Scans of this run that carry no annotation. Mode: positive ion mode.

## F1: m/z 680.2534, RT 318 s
ProductMz  Relative
337.103  48
338.108  11
365.135  100
366.137  23
367.142  5

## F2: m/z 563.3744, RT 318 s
ProductMz  Relative
125.094  8
159.124  8
160.121  7
201.129  11
233.078  11
249.146  19
251.091  7
261.112  9
263.122  7
337.100  100
337.201  10
338.109  16
561.343  19
563.368  66

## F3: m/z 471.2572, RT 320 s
ProductMz  Relative
105.034  9
179.104  15
201.140  10
211.038  13
215.025  12
227.061  11
233.078  26
261.109  100
262.105  10
265.176  10
289.081  10
337.215  10
427.191  12
468.237  9

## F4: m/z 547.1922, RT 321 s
ProductMz  Relative
233.076  15
337.103  100
338.110  16

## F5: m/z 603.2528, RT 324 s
ProductMz  Relative
85.030  6
175.094  5
177.128  4
217.108  6
245.138  7
261.114  14
262.113  5
267.055  5
289.141  4
337.096  7
365.133  100
366.137  15
367.110  7
401.130  5

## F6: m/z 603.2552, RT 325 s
ProductMz  Relative
109.063  7
155.105  9
243.096  6
261.111  26
289.185  7
307.097  7
337.104  9
338.109  7
365.136  100
366.137  17
367.133  9
407.205  7
497.107  7
600.405  7

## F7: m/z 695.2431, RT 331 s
ProductMz  Relative
253.144  5
337.103  16
353.099  100
354.100  27
365.134  90
366.137  20

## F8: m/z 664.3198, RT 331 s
ProductMz  Relative
227.143  5
335.180  6
337.104  65
338.110  8
353.099  100
354.103  15

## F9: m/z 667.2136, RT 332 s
ProductMz  Relative
337.104  50
338.108  9
353.098  100
354.102  20
355.106  4
549.227  5
609.252  8

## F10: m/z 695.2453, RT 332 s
ProductMz  Relative
337.105  5
353.098  64
354.101  25
365.134  100
366.135  17
367.139  5

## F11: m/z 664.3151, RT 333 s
ProductMz  Relative
227.142  5
337.104  41
338.106  7
353.098  100
354.102  12

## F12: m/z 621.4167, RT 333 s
ProductMz  Relative
177.128  7
245.139  5
249.111  5
261.190  4
287.066  4
305.176  5
337.108  11
338.104  4
353.096  6
354.109  4
365.137  8
398.224  4
413.227  4
621.416  100

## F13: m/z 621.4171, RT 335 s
ProductMz  Relative
157.085  4
247.154  5
300.958  5
307.154  6
309.171  5
309.230  7
337.104  29
338.105  7
353.104  6
357.987  5
365.125  5
369.070  5
463.695  5
621.420  100

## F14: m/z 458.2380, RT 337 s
ProductMz  Relative
105.029  14
133.103  27
143.114  12
149.059  100
150.061  18
169.096  12
173.080  17
205.016  11
215.019  13
227.048  12
227.125  14
227.172  11
245.139  20
253.141  22

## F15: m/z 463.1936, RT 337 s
ProductMz  Relative
105.071  9
131.086  5
149.062  5
193.157  6
215.076  6
229.118  4
233.087  9
241.123  6
251.111  5
273.170  6
285.180  4
347.107  27
348.119  5
463.191  100

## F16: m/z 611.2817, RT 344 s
ProductMz  Relative
269.139  6
337.101  10
338.103  5
365.091  5
365.136  100
366.135  37
609.324  6

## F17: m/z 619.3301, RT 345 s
ProductMz  Relative
173.116  11
213.114  14
245.137  17
247.166  17
277.174  100
278.188  24
279.156  14
307.188  27
337.104  41
338.111  13
365.130  63
370.251  12
585.390  11
594.698  11

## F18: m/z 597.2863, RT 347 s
ProductMz  Relative
213.114  15
223.130  8
227.130  10
249.057  8
337.102  10
365.146  7
371.155  11
371.210  7
409.177  17
423.198  11
427.176  8
437.218  7
595.356  8
597.284  100

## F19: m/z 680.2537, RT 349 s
ProductMz  Relative
337.104  56
338.107  13
365.134  100
366.135  20
367.143  5

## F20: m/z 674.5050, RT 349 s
ProductMz  Relative
117.093  9
149.056  24
150.060  12
163.075  73
164.078  13
175.130  12
207.107  9
228.127  16
243.124  10
253.153  9
281.208  9
337.100  42
365.130  100
450.743  8

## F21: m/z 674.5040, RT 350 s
ProductMz  Relative
99.115  11
105.040  13
117.094  26
149.058  15
163.074  100
175.132  28
224.108  12
337.101  64
359.146  20
361.168  12
361.189  11
363.171  11
365.135  89
674.506  12

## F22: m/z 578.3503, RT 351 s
ProductMz  Relative
171.100  12
175.097  11
233.077  14
245.134  12
261.108  56
265.140  12
267.154  12
337.103  100
338.113  15
355.209  12
365.136  36
366.137  21
373.221  11
543.306  14

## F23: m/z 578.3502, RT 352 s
ProductMz  Relative
129.091  8
245.140  14
261.110  28
262.114  10
265.137  12
267.157  11
337.105  100
338.109  29
339.114  15
355.215  8
365.133  39
366.144  24
383.204  9
575.326  8

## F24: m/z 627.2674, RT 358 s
ProductMz  Relative
177.110  14
213.115  27
227.128  42
245.067  25
263.083  24
301.094  16
337.106  18
338.105  26
439.163  67
440.167  14
454.183  17
457.176  68
471.189  15
627.266  100

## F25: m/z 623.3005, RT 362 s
ProductMz  Relative
123.080  13
227.121  19
307.094  53
307.189  9
307.227  35
308.229  11
337.104  54
338.109  15
365.135  24
397.147  13
435.188  15
437.214  18
438.214  9
623.302  100

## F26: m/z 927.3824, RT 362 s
ProductMz  Relative
117.070  9
316.292  6
318.840  6
337.107  8
365.135  5
365.207  7
375.230  6
534.319  6
747.313  6
867.368  15
868.365  8
923.011  38
924.015  17
927.382  100

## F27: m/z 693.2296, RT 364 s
ProductMz  Relative
184.069  6
201.084  5
337.100  100
338.103  20
349.203  5
353.071  6
365.137  21
366.136  10
379.114  6
379.258  6
381.121  12
381.156  5
435.007  5
437.761  5

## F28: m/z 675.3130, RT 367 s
ProductMz  Relative
125.098  5
149.060  6
163.076  16
335.213  6
337.103  54
363.178  5
365.100  9
365.135  100
365.229  7
366.138  6
437.192  65
438.202  11
439.202  5

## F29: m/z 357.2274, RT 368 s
ProductMz  Relative
84.954  8
105.033  100
107.050  9
123.116  9
149.050  11
163.077  22
179.067  8
196.081  7
215.026  10
222.135  8
231.051  8
233.111  8
239.100  8
337.219  18

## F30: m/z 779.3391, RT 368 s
ProductMz  Relative
135.080  15
209.081  9
337.106  10
338.107  11
338.234  9
340.210  11
389.226  9
402.228  9
410.112  10
437.191  100
439.197  12
443.220  9
449.242  12
776.440  17

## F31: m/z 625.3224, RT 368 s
ProductMz  Relative
125.092  3
211.094  6
227.128  28
285.116  5
337.097  4
381.177  7
383.173  4
399.185  6
437.214  47
438.215  10
439.200  3
455.211  11
456.206  5
625.317  100

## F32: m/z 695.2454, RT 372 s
ProductMz  Relative
337.104  27
365.135  6
381.130  100
382.131  24

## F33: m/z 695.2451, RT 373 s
ProductMz  Relative
337.102  18
338.105  6
381.129  100
382.132  20

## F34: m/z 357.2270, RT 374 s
ProductMz  Relative
105.035  100
121.029  49
125.134  7
136.924  11
163.074  66
164.079  12
179.074  24
190.949  37
201.042  8
208.967  16
221.101  7
231.056  8
231.089  7
261.184  8

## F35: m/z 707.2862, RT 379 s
ProductMz  Relative
155.086  8
184.073  11
222.145  9
233.073  8
337.101  33
365.133  100
365.190  14
366.140  23
382.283  8
391.240  18
393.133  11
393.226  11
395.176  8
705.336  14

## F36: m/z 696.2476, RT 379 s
ProductMz  Relative
204.998  4
337.103  100
338.110  17
350.007  5
379.115  45
380.117  19
381.129  95
381.189  5
382.133  33
383.137  7
383.241  10

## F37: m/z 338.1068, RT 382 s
ProductMz  Relative
78.044  16
105.034  95
107.038  27
131.001  15
149.060  100
150.061  21
152.068  31
159.111  15
187.996  18
201.002  24
215.019  25
216.026  20
217.020  15
338.108  73

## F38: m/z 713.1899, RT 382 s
ProductMz  Relative
149.059  7
337.104  7
371.081  4
389.091  5
399.075  100
400.076  22
402.057  6
411.054  8
417.085  54
418.090  11
420.061  5

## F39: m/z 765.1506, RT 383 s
ProductMz  Relative
337.103  4
451.034  27
452.040  7
469.046  100
470.050  17
471.049  6

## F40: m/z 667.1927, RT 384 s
ProductMz  Relative
337.101  5
351.119  9
353.077  100
354.080  17
355.076  10
355.216  6
373.224  35
391.235  12

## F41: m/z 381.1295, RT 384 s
ProductMz  Relative
77.039  3
93.071  4
105.034  41
139.001  3
149.060  31
150.064  8
199.045  12
209.057  4
225.062  8
253.057  4
267.069  4
355.102  4
356.128  3
381.127  100

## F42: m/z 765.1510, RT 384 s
ProductMz  Relative
451.036  33
452.038  6
469.046  100
470.049  17
471.049  9

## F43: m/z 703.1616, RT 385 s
ProductMz  Relative
285.063  6
389.043  26
390.047  7
391.041  7
407.056  100
408.058  18
409.053  24
425.062  4

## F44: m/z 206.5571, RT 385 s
ProductMz  Relative
105.034  100
106.038  8
117.003  10
160.991  26
165.992  13
173.990  6
179.000  45
180.006  11
182.986  7
184.006  15
197.011  89
199.044  9
202.015  22
203.030  11

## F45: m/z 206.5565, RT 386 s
ProductMz  Relative
78.044  7
105.033  93
106.039  13
139.008  7
160.990  28
165.990  20
179.001  35
184.003  11
189.035  6
197.012  100
198.011  7
199.043  21
202.013  25
205.017  6

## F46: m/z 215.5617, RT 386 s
ProductMz  Relative
53.975  5
77.035  8
105.034  100
116.998  5
147.986  11
160.988  43
161.997  5
163.022  5
165.996  6
179.001  39
184.001  4
197.013  98
202.015  51

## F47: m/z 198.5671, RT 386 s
ProductMz  Relative
77.039  10
95.020  6
105.035  100
106.040  10
145.007  7
146.017  7
156.086  5
163.024  8
164.027  9
173.014  6
179.002  6
181.032  34
182.034  14
189.042  13

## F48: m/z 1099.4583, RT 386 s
ProductMz  Relative
337.104  29
338.102  10
369.215  5
473.018  18
474.015  7
475.031  6
491.029  68
492.056  5
712.400  6
749.093  6
778.360  8
1039.445  10
1096.656  5
1099.458  100

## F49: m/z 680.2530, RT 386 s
ProductMz  Relative
337.104  50
338.108  7
365.136  100
366.137  20

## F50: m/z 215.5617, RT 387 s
ProductMz  Relative
77.039  9
81.069  4
105.034  100
106.037  9
160.990  48
165.994  8
179.001  61
179.048  5
184.002  5
197.012  92
198.010  4
202.009  12
212.103  4

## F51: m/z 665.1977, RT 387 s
ProductMz  Relative
149.060  5
337.103  100
338.106  19
351.084  5
353.076  11

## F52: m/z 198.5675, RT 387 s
ProductMz  Relative
78.014  11
95.018  9
101.022  9
105.035  100
119.035  15
119.086  12
145.013  23
150.001  8
163.025  36
164.027  11
165.019  11
181.033  46
182.038  8
189.033  8

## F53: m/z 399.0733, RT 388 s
ProductMz  Relative
105.034  43
106.040  14
149.058  29
150.065  10
179.000  34
197.011  30
201.107  8
215.024  100
249.039  10
267.048  10
285.061  20
353.064  12
371.079  11
399.074  10

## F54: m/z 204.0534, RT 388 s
ProductMz  Relative
77.038  8
105.034  100
160.990  36
162.105  6
164.024  6
165.992  24
172.063  8
179.003  35
184.005  15
186.009  7
197.016  40
200.026  4
201.047  7
202.018  21

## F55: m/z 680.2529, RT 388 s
ProductMz  Relative
337.103  54
338.106  9
365.134  100
366.137  22

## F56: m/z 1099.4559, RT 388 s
ProductMz  Relative
337.104  27
337.290  5
338.107  9
473.020  10
491.030  53
492.030  14
527.267  5
598.294  7
599.333  5
745.358  5
772.931  5
788.126  10
1039.461  9
1099.454  100

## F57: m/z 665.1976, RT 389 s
ProductMz  Relative
337.104  100
338.106  21
353.077  23

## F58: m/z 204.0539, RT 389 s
ProductMz  Relative
77.037  9
93.002  11
102.964  13
105.033  100
135.043  10
160.990  41
168.999  10
179.000  93
180.987  10
185.008  8
197.012  74
200.093  11
201.041  8
202.016  32

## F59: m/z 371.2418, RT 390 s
ProductMz  Relative
97.102  8
105.034  43
149.061  100
189.040  5
209.050  6
209.127  6
215.022  5
227.058  12
245.068  11
263.081  10
337.343  4

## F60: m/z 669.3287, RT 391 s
ProductMz  Relative
247.082  9
337.103  14
338.108  9
353.079  47
353.197  8
354.076  7
355.214  31
371.209  11
373.225  100
374.229  10
391.235  52
392.238  14
525.181  9
669.325  23

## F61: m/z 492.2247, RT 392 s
ProductMz  Relative
105.036  6
149.059  30
285.062  4
334.096  100
335.096  10
389.093  6
475.104  18

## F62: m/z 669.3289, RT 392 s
ProductMz  Relative
149.062  5
163.072  5
233.077  7
261.100  6
337.103  100
338.104  23
353.077  19
353.197  6
355.218  10
373.223  35
374.228  7
391.233  17
399.073  7
669.326  8

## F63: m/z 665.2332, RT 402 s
ProductMz  Relative
337.104  65
338.106  13
351.119  100
352.121  16

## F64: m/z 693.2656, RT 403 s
ProductMz  Relative
351.119  61
352.122  12
365.135  100
366.137  15
367.136  5

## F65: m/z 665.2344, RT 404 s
ProductMz  Relative
337.104  86
338.107  15
345.177  4
351.119  100
352.122  20

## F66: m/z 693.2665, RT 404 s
ProductMz  Relative
337.099  6
351.118  72
352.124  13
365.135  100
366.138  10
367.142  6

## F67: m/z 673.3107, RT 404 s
ProductMz  Relative
133.085  8
149.059  18
163.075  51
164.079  7
233.054  10
289.111  7
337.105  7
345.139  6
345.178  100
346.184  29
351.116  21
352.120  9
363.213  6
365.137  15

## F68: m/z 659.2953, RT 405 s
ProductMz  Relative
149.059  16
163.076  9
289.118  5
331.188  5
337.106  16
345.179  100
346.181  15
351.121  9

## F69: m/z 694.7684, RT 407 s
ProductMz  Relative
89.059  46
133.085  94
144.079  38
177.111  68
221.138  38
238.169  22
283.177  36
291.231  57
335.257  23
351.116  70
365.134  100
381.105  22
407.195  36
451.228  35

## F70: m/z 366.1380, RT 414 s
ProductMz  Relative
105.009  8
105.032  51
105.095  11
106.038  7
107.043  18
163.079  11
167.040  11
181.058  9
201.040  8
212.980  10
219.011  26
243.100  8
247.977  12
366.136  100

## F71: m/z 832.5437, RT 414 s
ProductMz  Relative
133.086  75
175.097  13
177.111  72
221.138  26
239.147  11
247.206  17
283.174  15
291.231  49
309.190  12
335.259  17
365.139  14
824.025  16
824.536  11
832.546  100

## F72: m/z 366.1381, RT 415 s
ProductMz  Relative
97.067  12
105.034  51
106.038  10
136.053  9
161.992  10
163.076  11
179.004  10
189.038  9
211.058  11
260.087  9
291.166  12
332.829  9
345.192  8
366.138  100

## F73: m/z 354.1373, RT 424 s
ProductMz  Relative
105.034  100
106.037  5
163.075  53
164.077  4
199.045  8
239.075  8
303.068  13
325.093  6
343.099  12
344.101  6

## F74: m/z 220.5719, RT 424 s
ProductMz  Relative
77.043  5
105.034  52
106.035  4
160.990  34
179.000  26
184.003  9
197.012  47
202.014  13
215.021  100
216.027  10

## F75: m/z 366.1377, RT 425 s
ProductMz  Relative
105.034  86
106.037  22
161.994  4
163.074  17
164.985  4
215.024  6
217.022  4
219.019  11
243.098  18
243.146  5
244.103  10
253.190  4
346.210  4
366.139  100

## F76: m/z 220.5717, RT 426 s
ProductMz  Relative
77.038  11
105.034  81
160.990  20
178.999  19
197.011  33
198.009  4
199.038  6
202.017  9
215.022  100
216.025  14
217.023  6

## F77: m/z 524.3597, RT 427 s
ProductMz  Relative
105.034  35
163.075  66
164.080  7
293.118  12
354.136  65
355.139  19
383.133  11
384.133  4
487.159  100
488.161  41
489.158  22
490.163  4

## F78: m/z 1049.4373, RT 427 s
ProductMz  Relative
365.134  5
707.291  100
708.293  44
709.296  20
710.301  5
725.303  17
726.303  5
727.305  4

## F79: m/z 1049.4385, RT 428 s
ProductMz  Relative
707.290  100
708.296  39
709.292  13
725.299  13
726.309  5

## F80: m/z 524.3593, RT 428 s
ProductMz  Relative
105.033  25
163.075  54
164.079  9
293.118  10
294.120  4
354.137  67
355.139  23
383.131  13
487.159  100
488.161  40
489.160  15
490.165  4

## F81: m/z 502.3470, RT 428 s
ProductMz  Relative
105.034  52
133.085  41
163.073  93
177.115  20
341.191  16
353.216  15
354.140  29
355.210  15
383.133  20
397.266  15
451.232  15
487.157  100
488.162  52
489.150  27

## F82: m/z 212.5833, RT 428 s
ProductMz  Relative
105.034  59
145.016  15
149.063  13
149.102  7
163.024  21
173.016  8
175.116  7
181.034  50
183.030  8
184.004  9
199.046  100
200.049  14
201.041  17
205.051  7

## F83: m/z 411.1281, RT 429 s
ProductMz  Relative
105.034  100
105.078  11
120.042  10
160.122  9
163.074  65
179.109  8
199.043  36
223.067  8
239.075  11
245.175  11
257.226  9
280.115  9
384.142  10
399.113  10

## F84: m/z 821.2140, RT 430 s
ProductMz  Relative
133.086  12
177.113  6
365.136  18
375.041  8
479.068  42
480.072  9
481.058  6
497.077  100
498.080  20
499.080  7

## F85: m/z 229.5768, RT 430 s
ProductMz  Relative
105.034  50
160.992  14
163.076  6
179.001  22
197.011  38
202.012  5
215.022  100
216.021  5

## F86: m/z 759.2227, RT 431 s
ProductMz  Relative
163.076  9
184.075  21
365.139  13
399.110  25
413.130  8
414.136  9
417.076  32
435.085  100
436.094  21
437.081  39
463.081  11
756.450  34
756.955  27
757.453  16

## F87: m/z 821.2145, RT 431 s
ProductMz  Relative
133.088  6
163.077  9
177.115  7
262.228  8
365.132  36
375.036  14
479.064  45
479.137  9
479.307  11
497.077  100
498.081  16
499.079  8
817.522  16
818.528  11

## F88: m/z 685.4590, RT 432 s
ProductMz  Relative
133.085  66
163.074  22
177.111  33
305.247  46
341.264  100
343.223  29
345.180  16
362.137  18
365.133  74
366.137  36
368.144  17
671.493  18
683.429  77
685.449  42

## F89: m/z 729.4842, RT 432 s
ProductMz  Relative
131.068  12
133.085  96
177.112  28
209.121  12
221.137  16
265.165  12
305.246  36
365.135  33
383.114  12
384.115  15
567.309  15
720.971  16
721.478  16
727.456  100

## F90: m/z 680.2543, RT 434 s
ProductMz  Relative
337.103  29
338.107  7
365.135  100
366.137  20

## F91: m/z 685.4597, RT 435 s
ProductMz  Relative
133.084  17
147.079  5
177.112  11
221.140  5
261.219  7
305.248  9
341.268  32
342.267  12
349.274  6
365.132  18
366.141  9
367.143  6
683.313  5
683.432  100

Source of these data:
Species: Homo sapiens
Instrument: maXis
Study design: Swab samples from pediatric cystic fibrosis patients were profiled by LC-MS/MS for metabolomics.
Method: maXis LC-MS/MS
Clinical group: pediatric cystic fibrosis
Study: Pediatric CF samples
Keywords: Cystic fibrosis, pediatric
